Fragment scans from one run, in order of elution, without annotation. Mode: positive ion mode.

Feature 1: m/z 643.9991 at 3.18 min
>50%:
644.009
5-20%:
642.328 / 640.990 / 622.042 / 602.003 / 581.285 / 530.445 / 518.775 / 515.925 / 445.408 / 440.033 / 425.678 / 402.061 / 383.240 / 327.992 / 324.028 / 320.183 / 194.074 / 182.079 / 179.113 / 169.096 / 167.040

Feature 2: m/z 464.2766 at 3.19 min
>50%:
464.274 / 294.160
20-50%:
418.236 / 293.152
5-20%:
462.244 / 452.519 / 439.177 / 435.263 / 427.016 / 419.240 / 361.047 / 337.167 / 304.137 / 295.176 / 280.023 / 254.138 / 224.121 / 193.096 / 193.000 / 168.977 / 166.090 / 131.070

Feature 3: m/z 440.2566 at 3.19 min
>50%:
440.254
20-50%:
438.175
5-20%:
438.473 / 426.907 / 421.148 / 412.211 / 378.097 / 373.972 / 351.151 / 327.988 / 319.054 / 316.179 / 315.171 / 267.051 / 207.099 / 194.108 / 180.101 / 177.104 / 168.103 / 150.080 / 123.084 / 80.052

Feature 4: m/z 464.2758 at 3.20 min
>50%:
464.276
20-50%:
418.233 / 294.157
5-20%:
295.155 / 293.148 / 275.138 / 166.090
<5%:
420.245 / 419.236 / 338.193 / 310.148 / 304.162 / 294.079 / 292.109 / 229.135 / 224.129 / 212.083 / 194.083 / 193.098 / 168.102 / 148.100 / 133.975

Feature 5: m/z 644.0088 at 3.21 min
>50%:
644.013
5-20%:
642.031 / 641.011 / 626.718 / 623.295 / 617.975 / 614.899 / 603.035 / 602.026 / 581.159 / 563.015 / 554.090 / 536.683 / 451.161 / 430.287 / 374.086 / 259.082 / 225.123 / 212.913 / 206.084 / 196.106 / 117.052

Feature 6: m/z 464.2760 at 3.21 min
>50%:
464.275
20-50%:
294.158
5-20%:
419.240 / 418.236 / 295.160 / 293.152 / 193.098 / 175.088 / 166.084
<5%:
446.239 / 420.247 / 418.081 / 349.207 / 346.048 / 321.186 / 309.149 / 294.087 / 221.008 / 207.117 / 195.089 / 192.087 / 182.083

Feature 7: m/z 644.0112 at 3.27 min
>50%:
644.011
5-20%:
642.252 / 642.007 / 602.031 / 521.706 / 461.463 / 452.176 / 211.219 / 138.062
<5%:
641.662 / 597.041 / 552.913 / 541.224 / 519.999 / 518.567 / 516.788 / 392.890 / 369.139 / 359.080 / 341.055 / 300.136 / 218.110

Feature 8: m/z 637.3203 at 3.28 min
>50%:
637.321 / 344.174
20-50%:
343.166
5-20%:
634.315 / 564.042 / 520.208 / 511.032 / 494.007 / 470.264 / 469.258 / 372.972 / 358.253 / 345.180 / 345.143 / 344.113 / 341.076 / 294.027 / 285.184 / 285.156 / 271.146 / 221.127 / 207.037

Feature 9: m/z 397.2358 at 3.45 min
>50%:
226.109
20-50%:
208.097
5-20%:
395.223 / 395.183 / 395.145 / 373.964 / 368.096 / 353.103 / 326.041 / 319.224 / 315.212 / 280.099 / 226.082 / 222.049 / 210.924 / 194.114 / 172.114 / 166.088 / 145.051 / 138.062 / 123.100 / 115.959

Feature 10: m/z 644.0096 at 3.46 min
>50%:
644.008
5-20%:
642.355 / 641.356 / 626.833 / 622.039 / 602.016 / 595.347 / 548.989 / 532.973 / 494.116 / 484.560 / 474.354 / 455.834 / 381.081 / 271.145 / 256.908 / 245.133 / 245.094 / 239.102 / 203.033 / 201.121 / 75.090

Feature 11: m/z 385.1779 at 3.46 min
>50%:
385.182
5-20%:
378.287 / 377.956 / 375.745 / 356.051 / 325.119 / 310.947 / 309.171 / 303.186 / 301.122 / 291.163 / 276.111 / 256.116 / 239.151 / 220.052 / 216.996 / 216.103 / 212.921 / 210.114 / 207.036 / 199.083 / 130.050

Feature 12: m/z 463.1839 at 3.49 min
>50%:
463.189
5-20%:
460.232 / 457.188 / 450.116 / 449.173 / 438.144 / 424.178 / 421.171 / 408.328 / 375.125 / 366.868 / 356.985 / 335.224 / 320.123 / 309.952 / 294.934 / 285.071 / 162.057 / 151.063 / 136.077 / 113.058 / 87.026

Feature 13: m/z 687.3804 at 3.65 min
>50%:
687.377
20-50%:
563.295 / 437.199 / 270.115
5-20%:
679.326 / 608.009 / 604.516 / 564.305 / 562.296 / 556.517 / 473.143 / 467.161 / 438.208 / 382.019 / 351.183 / 305.148 / 304.156 / 272.119 / 223.050 / 210.092 / 162.095 / 126.092

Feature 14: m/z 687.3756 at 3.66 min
>50%:
687.377 / 437.212
20-50%:
562.296 / 270.111
5-20%:
685.819 / 684.357 / 640.145 / 633.857 / 627.724 / 622.015 / 569.146 / 563.290 / 554.146 / 524.155 / 495.107 / 485.272 / 438.212 / 436.195 / 429.232 / 338.103 / 317.172 / 252.103

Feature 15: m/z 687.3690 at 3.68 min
>50%:
687.375 / 437.207
20-50%:
562.296 / 438.212
5-20%:
684.101 / 611.185 / 564.322 / 563.292 / 562.246 / 531.585 / 528.531 / 509.228 / 478.139 / 397.032 / 384.111 / 277.165 / 270.112 / 258.138 / 255.111 / 235.073 / 169.090 / 95.088

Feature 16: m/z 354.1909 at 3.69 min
>50%:
354.195 / 126.091
20-50%:
83.084
5-20%:
344.096 / 341.164 / 335.145 / 327.045 / 312.066 / 308.156 / 281.135 / 279.043 / 246.100 / 243.992 / 241.085 / 235.132 / 229.098 / 225.098 / 210.056 / 182.082 / 181.109 / 163.057 / 127.095

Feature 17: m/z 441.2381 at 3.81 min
>50%:
316.155 / 177.055
20-50%:
441.240 / 317.162 / 288.134
5-20%:
423.153 / 422.182 / 393.988 / 390.075 / 389.177 / 378.159 / 377.215 / 356.396 / 301.163 / 243.034 / 233.068 / 179.066 / 178.060 / 149.061 / 145.031 / 126.091 / 121.100

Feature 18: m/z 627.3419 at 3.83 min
>50%:
624.038
20-50%:
291.171
5-20%:
625.357 / 625.030 / 623.013 / 609.323 / 608.894 / 594.337 / 468.248 / 454.229 / 428.995 / 395.987 / 344.177 / 293.185 / 292.173 / 291.937 / 273.160 / 264.940 / 246.923 / 233.167 / 170.970 / 150.091

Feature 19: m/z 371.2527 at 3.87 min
>50%:
371.254
20-50%:
369.362 / 367.213 / 357.413 / 354.696 / 353.964 / 349.141 / 349.000 / 348.944 / 338.725 / 338.019 / 327.300 / 311.006 / 308.981 / 305.138 / 297.357 / 245.938 / 244.926 / 243.938 / 182.971 / 129.127 / 120.979

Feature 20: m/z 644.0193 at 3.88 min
>50%:
594.339 / 469.245
20-50%:
641.371 / 641.007 / 640.386 / 612.516 / 602.005 / 595.342 / 580.788 / 483.279 / 470.249 / 468.257 / 345.172 / 344.170 / 335.199 / 285.164 / 269.196 / 211.124 / 183.129
5-20%:
405.077 / 342.190 / 129.106

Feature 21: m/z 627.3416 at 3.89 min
>50%:
624.031
20-50%:
625.031
5-20%:
623.968 / 623.046 / 594.332 / 542.003 / 469.247 / 468.254 / 409.801 / 344.183 / 331.960 / 310.182 / 309.181 / 293.183 / 292.176 / 291.169 / 275.175 / 243.950 / 228.918 / 184.098 / 166.089 / 145.106

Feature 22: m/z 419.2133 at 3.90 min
>50%:
419.216
20-50%:
206.043
5-20%:
395.465 / 383.297 / 373.175 / 364.170 / 314.882 / 288.174 / 287.978 / 268.097 / 265.029 / 235.080 / 232.126 / 230.027 / 226.025 / 223.189 / 222.999 / 200.105 / 199.178 / 172.138 / 133.073 / 78.033

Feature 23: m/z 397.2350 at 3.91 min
>50%:
226.109 / 208.097
5-20%:
397.231 / 227.112 / 166.088 / 138.056
<5%:
254.138 / 167.092

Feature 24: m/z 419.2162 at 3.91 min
>50%:
419.218
20-50%:
206.041
5-20%:
404.176 / 400.168 / 398.485 / 382.972 / 329.127 / 328.934 / 323.117 / 319.214 / 295.186 / 294.280 / 292.105 / 236.086 / 235.085 / 194.031 / 186.998 / 179.068 / 178.071 / 178.016 / 165.106 / 136.008

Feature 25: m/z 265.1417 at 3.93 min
>50%:
265.141
5-20%:
247.130 / 241.084 / 236.136 / 233.135 / 233.110 / 226.992 / 226.807 / 224.134 / 213.135 / 206.115 / 201.053 / 193.007 / 183.085 / 179.084 / 175.982 / 165.166 / 148.897 / 145.099 / 140.989 / 114.112 / 83.082

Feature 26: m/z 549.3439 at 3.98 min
>50%:
549.346 / 300.185
20-50%:
299.178
5-20%:
425.270 / 301.186 / 227.159 / 198.117
<5%:
547.363 / 538.312 / 436.164 / 426.277 / 424.252 / 314.077 / 299.125 / 293.107 / 285.165 / 271.143 / 241.166 / 239.159 / 233.152 / 187.116 / 86.100

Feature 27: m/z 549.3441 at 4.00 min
>50%:
549.344 / 300.186
20-50%:
299.175
5-20%:
426.277 / 425.268 / 424.262 / 336.319 / 301.184 / 271.147 / 227.156 / 225.137 / 211.124
<5%:
547.317 / 483.938 / 436.159 / 359.928 / 340.089 / 329.852 / 285.157 / 274.999 / 164.071 / 118.090

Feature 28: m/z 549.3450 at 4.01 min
>50%:
549.344 / 300.186
20-50%:
299.178
5-20%:
547.331 / 426.278 / 425.266 / 424.263 / 301.190 / 271.145 / 226.144 / 225.144
<5%:
547.364 / 547.286 / 452.232 / 427.259 / 366.245 / 336.337 / 242.175 / 241.167 / 240.158 / 187.154 / 164.071

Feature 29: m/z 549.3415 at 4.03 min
>50%:
549.347 / 300.184 / 299.176
20-50%:
426.275 / 301.191
5-20%:
455.954 / 425.275 / 424.255 / 285.161 / 227.150 / 164.076
<5%:
547.199 / 487.065 / 462.243 / 428.287 / 427.266 / 373.102 / 271.154 / 241.169 / 240.168 / 225.137 / 122.096

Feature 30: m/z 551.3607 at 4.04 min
>50%:
551.361 / 549.344 / 300.185
20-50%:
426.278 / 301.186 / 299.178
5-20%:
548.387 / 473.729 / 427.286 / 425.263 / 336.339
<5%:
449.525 / 424.286 / 421.952 / 367.222 / 327.884 / 323.957 / 303.172 / 231.081 / 227.152 / 225.158 / 223.133

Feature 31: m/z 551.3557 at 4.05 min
>50%:
551.357
20-50%:
549.349 / 426.279 / 301.192 / 300.182 / 299.175
5-20%:
505.358 / 485.989 / 463.035 / 462.169 / 429.342 / 427.275 / 427.016 / 387.169 / 345.177 / 339.235 / 302.195 / 285.163 / 247.037 / 241.170 / 206.113 / 183.097

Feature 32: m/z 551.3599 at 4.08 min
>50%:
551.360
20-50%:
549.350 / 426.280 / 301.184
5-20%:
532.398 / 506.028 / 502.013 / 500.200 / 489.295 / 474.455 / 435.034 / 427.290 / 371.090 / 356.123 / 310.030 / 300.187 / 284.141 / 226.939 / 197.101 / 180.104 / 124.079 / 122.104

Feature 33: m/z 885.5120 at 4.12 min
>50%:
885.514
20-50%:
760.429 / 635.340 / 343.165
5-20%:
881.379 / 880.425 / 844.117 / 774.519 / 761.426 / 755.513 / 750.466 / 636.350 / 628.798 / 539.286 / 536.228 / 510.278 / 443.188 / 422.176 / 367.129 / 325.161 / 151.075 / 141.057

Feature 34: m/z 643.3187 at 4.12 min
>50%:
643.311 / 641.507 / 640.986 / 631.877 / 602.041 / 526.012 / 469.244 / 358.116 / 343.164 / 150.092
20-50%:
594.231 / 592.538 / 581.147 / 525.949 / 481.021 / 406.041 / 386.279 / 366.148 / 264.141 / 164.064 / 136.078 / 125.991

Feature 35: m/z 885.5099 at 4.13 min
>50%:
885.516
5-20%:
883.491 / 882.477 / 761.441 / 760.435 / 703.597 / 645.062 / 635.343 / 617.453 / 596.264 / 595.355 / 567.212 / 511.254 / 510.260 / 508.258 / 480.248 / 344.167 / 343.171 / 330.093 / 318.027 / 204.115 / 147.049

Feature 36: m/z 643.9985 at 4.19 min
>50%:
642.136 / 641.499 / 641.265 / 610.327 / 609.344 / 605.501 / 602.029 / 580.568 / 579.009 / 556.527 / 518.578 / 464.087 / 458.674 / 435.010 / 398.090 / 395.823 / 316.979 / 314.877 / 274.099 / 218.126 / 181.062 / 121.103

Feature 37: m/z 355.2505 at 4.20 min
>50%:
355.248
5-20%:
330.072 / 321.120 / 301.054 / 299.058 / 293.038 / 277.217 / 274.894 / 273.123 / 242.097 / 239.024 / 223.058 / 211.148 / 210.978 / 207.079 / 203.098 / 198.074 / 135.112 / 126.092 / 109.091 / 107.086 / 77.033

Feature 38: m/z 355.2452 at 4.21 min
>50%:
355.249
5-20%:
353.262 / 335.247 / 333.156 / 322.002 / 318.996 / 300.164 / 291.177 / 272.166 / 271.173 / 269.094 / 245.153 / 231.125 / 219.023 / 211.146 / 210.141 / 183.128 / 181.105 / 171.118 / 162.923 / 155.085 / 95.011

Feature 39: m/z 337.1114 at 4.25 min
>50%:
335.216 / 331.219 / 326.148 / 289.991 / 284.944 / 275.049 / 269.120 / 253.022 / 177.060 / 150.095 / 131.076
20-50%:
325.109 / 315.023 / 312.915 / 286.988 / 284.872 / 265.945 / 243.031 / 236.070 / 235.102 / 209.131 / 160.081

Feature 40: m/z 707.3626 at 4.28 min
>50%:
707.365 / 644.010
5-20%:
705.352 / 645.019 / 643.905 / 596.357 / 595.354 / 595.318 / 582.292 / 582.253 / 542.201 / 410.056 / 407.233 / 377.250 / 327.130 / 326.097 / 315.159 / 314.135 / 303.174 / 244.046 / 133.972 / 100.105

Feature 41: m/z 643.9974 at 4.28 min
>50%:
642.003 / 641.020 / 615.170 / 602.044 / 596.177 / 594.331 / 572.504 / 545.343 / 509.164 / 460.034 / 351.960 / 314.098 / 303.164 / 293.178 / 275.036 / 269.134 / 227.054 / 197.107 / 147.046 / 136.927 / 115.965 / 109.102

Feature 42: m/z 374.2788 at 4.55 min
>50%:
355.265
20-50%:
356.267
5-20%:
374.279 / 357.273 / 337.257 / 254.203 / 245.153 / 239.181 / 227.178 / 213.166 / 145.101 / 119.087
<5%:
319.244 / 273.182 / 211.149 / 199.149 / 186.131 / 183.119 / 146.105 / 133.103

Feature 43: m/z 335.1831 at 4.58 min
>50%:
335.184
5-20%:
333.200 / 333.168 / 326.721 / 324.015 / 301.027 / 292.967 / 247.125 / 233.962 / 221.078 / 213.922 / 166.086 / 162.922 / 161.057 / 124.991
<5%:
331.217 / 317.009 / 308.037 / 276.870 / 270.930 / 268.961 / 116.069

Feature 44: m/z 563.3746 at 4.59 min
>50%:
561.289 / 560.018 / 542.120 / 542.008 / 540.155 / 534.058 / 533.433 / 531.437 / 522.166 / 514.222 / 507.441 / 430.955 / 416.215 / 372.985 / 341.056 / 306.855 / 295.842 / 226.104 / 177.027 / 166.083 / 152.115 / 123.057

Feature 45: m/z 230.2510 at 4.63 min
>50%:
230.250
5-20%:
212.238 / 212.036 / 209.998 / 201.005 / 200.000 / 197.154 / 197.008 / 188.961 / 183.976 / 183.959 / 156.052 / 137.053

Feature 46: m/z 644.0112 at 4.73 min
>50%:
644.006
5-20%:
641.385 / 641.013 / 602.005 / 601.140 / 581.137 / 574.408 / 568.493 / 564.856 / 554.193 / 553.192 / 524.185 / 513.053 / 465.279 / 379.228 / 234.929 / 177.053
<5%:
627.335 / 579.936 / 529.219 / 512.357 / 393.994

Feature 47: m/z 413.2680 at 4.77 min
>50%:
413.268
5-20%:
406.170 / 397.310 / 388.955 / 361.228 / 354.169 / 353.726 / 345.209 / 333.355 / 317.017 / 309.142 / 307.146 / 272.226 / 271.232 / 254.126 / 249.173 / 216.111 / 213.167 / 185.047 / 158.996 / 149.059 / 145.105

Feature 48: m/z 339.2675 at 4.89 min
>50%:
337.103
5-20%:
323.262 / 321.260 / 297.795 / 265.191 / 217.100 / 99.100
<5%:
337.197 / 334.095 / 331.209 / 329.027 / 327.126 / 317.709 / 300.749 / 275.132 / 209.109 / 202.054 / 201.168 / 189.130 / 184.075 / 159.115 / 99.982

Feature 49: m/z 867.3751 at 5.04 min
>50%:
453.167
20-50%:
455.171 / 454.172
5-20%:
836.519 / 783.310 / 593.264 / 586.837 / 523.009 / 505.054 / 487.775 / 475.193 / 453.098 / 437.207 / 437.172 / 401.217 / 398.084 / 330.047 / 308.104 / 203.029
<5%:
533.254 / 492.982 / 86.086

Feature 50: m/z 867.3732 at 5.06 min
>50%:
453.166
5-20%:
844.035 / 766.919 / 732.055 / 722.656 / 666.056 / 664.735 / 622.024 / 612.188 / 552.994 / 543.060 / 541.556 / 534.261 / 455.185 / 454.175 / 437.187 / 426.967 / 410.377 / 394.183 / 229.152 / 158.929 / 158.082

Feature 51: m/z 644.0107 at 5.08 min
>50%:
644.013
5-20%:
641.527 / 622.024 / 603.057 / 598.754 / 598.088 / 596.011 / 577.001 / 490.104 / 485.036 / 448.233 / 410.975 / 385.003 / 368.274 / 346.909 / 343.942 / 238.169 / 230.144 / 224.976 / 202.978 / 183.115 / 149.097

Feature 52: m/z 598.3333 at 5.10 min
>50%:
208.059
20-50%:
595.342 / 209.066
5-20%:
596.346 / 578.562 / 562.311 / 559.020 / 533.741 / 507.128 / 479.120 / 470.265 / 453.243 / 444.930 / 401.989 / 356.271 / 355.267 / 345.183 / 285.026 / 243.211 / 190.053 / 176.094 / 162.055

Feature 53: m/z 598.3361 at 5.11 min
>50%:
208.062 / 162.056
20-50%:
595.351 / 355.265 / 345.182 / 190.053
5-20%:
596.352 / 531.978 / 502.378 / 477.126 / 471.073 / 461.256 / 346.184 / 322.261 / 319.235 / 305.190 / 254.201 / 191.055 / 131.167 / 126.089 / 114.156 / 86.099

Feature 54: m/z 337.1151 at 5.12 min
>50%:
335.185 / 215.995
20-50%:
335.250 / 331.218 / 319.220 / 312.085 / 304.905 / 289.916 / 289.068 / 288.146 / 282.029 / 280.076 / 278.248 / 274.952 / 252.929 / 245.098 / 240.143 / 221.002 / 187.030 / 132.071 / 117.090 / 99.985

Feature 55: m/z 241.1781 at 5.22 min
>50%:
241.178
5-20%:
239.103 / 237.022 / 223.125 / 213.990 / 210.028 / 209.121 / 200.991 / 197.182 / 192.959 / 171.035 / 167.006 / 158.111 / 147.117 / 126.135 / 123.001 / 114.958

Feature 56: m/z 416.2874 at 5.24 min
>50%:
416.283 / 357.279
20-50%:
161.136
5-20%:
375.289 / 358.287 / 321.252 / 276.216 / 276.194 / 273.073 / 263.209 / 237.157 / 229.197 / 217.194 / 217.125 / 215.177 / 211.148 / 181.121 / 175.116 / 153.127 / 147.115 / 139.044 / 135.117

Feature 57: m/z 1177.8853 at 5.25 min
>50%:
357.280
20-50%:
785.593 / 358.283
5-20%:
787.602 / 786.597 / 375.290 / 339.269
<5%:
376.294 / 359.287

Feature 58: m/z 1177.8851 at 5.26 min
>50%:
357.280
20-50%:
786.596 / 785.592 / 358.284
5-20%:
787.600 / 375.290 / 339.269
<5%:
376.294 / 359.287

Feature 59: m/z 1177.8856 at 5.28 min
>50%:
357.280
20-50%:
786.597 / 785.593 / 358.284
5-20%:
787.598 / 375.291 / 339.267
<5%:
376.294 / 195.139

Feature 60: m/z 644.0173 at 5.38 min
>50%:
644.010
5-20%:
642.295 / 628.993 / 622.031 / 605.008 / 604.887 / 557.191 / 551.784 / 536.936 / 497.297 / 466.115 / 448.714 / 438.957 / 435.194 / 429.302 / 403.209 / 381.175 / 313.209 / 283.027 / 221.035 / 170.057 / 141.073

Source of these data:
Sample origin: Homo sapiens
MS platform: impact
Sample: time: day 6; material: feces; method: C18 reverse phase, ESI positive, Maxis Impact HD; clinical group: healthy; extract: ethanol-water (9:1)
Data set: Malawi Legume Study
Accession: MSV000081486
